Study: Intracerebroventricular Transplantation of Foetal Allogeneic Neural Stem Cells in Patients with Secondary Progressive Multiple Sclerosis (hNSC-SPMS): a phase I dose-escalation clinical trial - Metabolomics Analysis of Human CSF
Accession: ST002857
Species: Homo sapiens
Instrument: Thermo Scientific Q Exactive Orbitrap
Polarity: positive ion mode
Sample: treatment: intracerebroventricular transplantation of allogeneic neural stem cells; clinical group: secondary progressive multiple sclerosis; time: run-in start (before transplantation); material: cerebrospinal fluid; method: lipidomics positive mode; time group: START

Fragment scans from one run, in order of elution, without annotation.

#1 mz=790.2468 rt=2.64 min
91.0580   69
156.1673   53
237.0788   100
251.2657   60
299.0602   90
335.6976   53
391.1314   49
676.3365   67

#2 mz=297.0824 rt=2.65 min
91.0579   18
96.0191   5
156.8757   6
225.0429   14
225.8745   6
256.2638   19
266.9997   15
271.9801   6
281.0525   22
283.0303   100

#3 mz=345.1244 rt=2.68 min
60.5276   18
66.2461   13
107.4092   17
162.8315   22
261.0297   100
314.8368   18

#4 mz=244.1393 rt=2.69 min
101.0091   7
119.0192   100
137.0295   70
142.0351   70
160.0453   32
161.0405   4
161.0659   99
179.0765   77
184.0826   6

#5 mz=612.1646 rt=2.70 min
52.0946   75
52.4253   83
76.1145   72
76.6759   80
137.6973   90
144.7890   87
155.4822   84
156.0833   89
325.2151   85
571.2123   100

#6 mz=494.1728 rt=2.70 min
51.5389   71
52.8933   76
65.1588   66
76.2383   86
252.4692   87
492.5312   100

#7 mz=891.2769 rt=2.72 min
69.0239   74
290.0739   84
712.1099   100

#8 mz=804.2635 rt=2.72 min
59.0613   81
115.9661   90
247.8730   81
401.1978   95
410.2393   90
589.2999   100
679.3083   98
740.0345   95

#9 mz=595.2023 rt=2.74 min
59.0612   100
75.9668   40
91.0581   71
117.0069   45
134.1790   47
250.9987   49
452.9663   54
514.1608   49

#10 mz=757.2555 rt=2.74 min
59.0612   100
66.5808   35
80.5636   33
99.9534   34
119.2168   36

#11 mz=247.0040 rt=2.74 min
60.0215   29
76.0447   25
104.9928   100
124.0867   70
182.0511   40
205.9895   33

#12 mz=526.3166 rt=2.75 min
64.9507   56
111.9720   66
146.0181   63
209.1166   100
342.7946   78
382.4377   75

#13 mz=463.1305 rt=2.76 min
73.0474   21
91.0579   100
167.0555   55
223.0634   70
225.0432   57
281.0501   12
285.0085   25
299.0617   86
355.0697   18
359.0289   48

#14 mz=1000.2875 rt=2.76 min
75.0563   65
91.0581   100
95.9815   70
96.8734   78
276.8920   71
278.2353   81
392.3256   95
705.5506   84

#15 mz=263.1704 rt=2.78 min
92.8881   4
101.0092   4
119.0192   91
137.0296   65
161.0408   18
161.0659   100
179.0764   79

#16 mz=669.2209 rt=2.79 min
52.8954   37
59.0612   100
218.2189   41
230.2537   47
249.0020   43
263.9885   41
439.3327   51

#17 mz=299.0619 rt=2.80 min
59.0417   6
73.0428   9
73.0471   7
196.0612   8
247.8970   10
283.0264   9
285.0294   18
299.0616   100

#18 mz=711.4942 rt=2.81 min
59.0612   100
91.8881   28
142.8958   30
161.8438   30
183.2281   27
186.8084   33
225.0980   31
252.1173   31
403.8955   34

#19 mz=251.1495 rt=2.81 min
135.0806   24
149.0235   17
149.0452   16
167.0553   100
209.1014   15

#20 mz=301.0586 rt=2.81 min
62.0123   37
107.9902   46
262.1768   49
271.8570   49
277.0091   60
301.0600   100

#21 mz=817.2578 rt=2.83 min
59.0613   100
167.7781   65
170.4036   66
286.4210   73
640.2592   76

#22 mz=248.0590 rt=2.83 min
50.2705   26
51.5271   30
55.4031   29
70.0665   35
72.3265   29
92.6219   37
125.9963   37
135.8051   32
143.6630   40
225.0437   100

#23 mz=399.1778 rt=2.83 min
63.1434   63
66.5286   60
79.2359   52
89.5110   53
100.5462   52
138.3743   53
175.3151   53
278.7098   58
310.2965   59
399.1742   100

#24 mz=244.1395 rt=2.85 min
101.0090   11
119.0192   100
137.0295   63
142.0350   62
160.0453   24
161.0408   8
161.0659   86
179.0523   4
179.0764   70
184.0821   8

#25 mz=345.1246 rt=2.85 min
104.9025   10
146.9288   11
183.9994   9
261.0301   100
261.0689   9
279.7443   10
285.3014   10
308.3169   10

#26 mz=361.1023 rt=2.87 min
58.0321   33
138.1705   39
258.9974   80
277.0082   100
315.1635   44
331.1761   39

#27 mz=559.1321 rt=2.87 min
93.0540   100
128.0375   85
170.9229   99
173.0711   96

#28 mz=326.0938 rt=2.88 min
53.7817   20
54.3904   26
55.6408   21
61.2423   22
66.0964   26
84.7113   26
142.5699   31
201.7538   29
261.0309   100

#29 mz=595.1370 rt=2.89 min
59.0612   54
68.9719   21
73.0477   19
91.0581   100
139.8180   27
167.0553   44
223.0994   23
259.9119   24
290.9456   23
405.0621   29

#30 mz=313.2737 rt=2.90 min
53.9304   76
53.9962   80
63.0957   73
75.0646   88
178.9637   88
307.2859   100
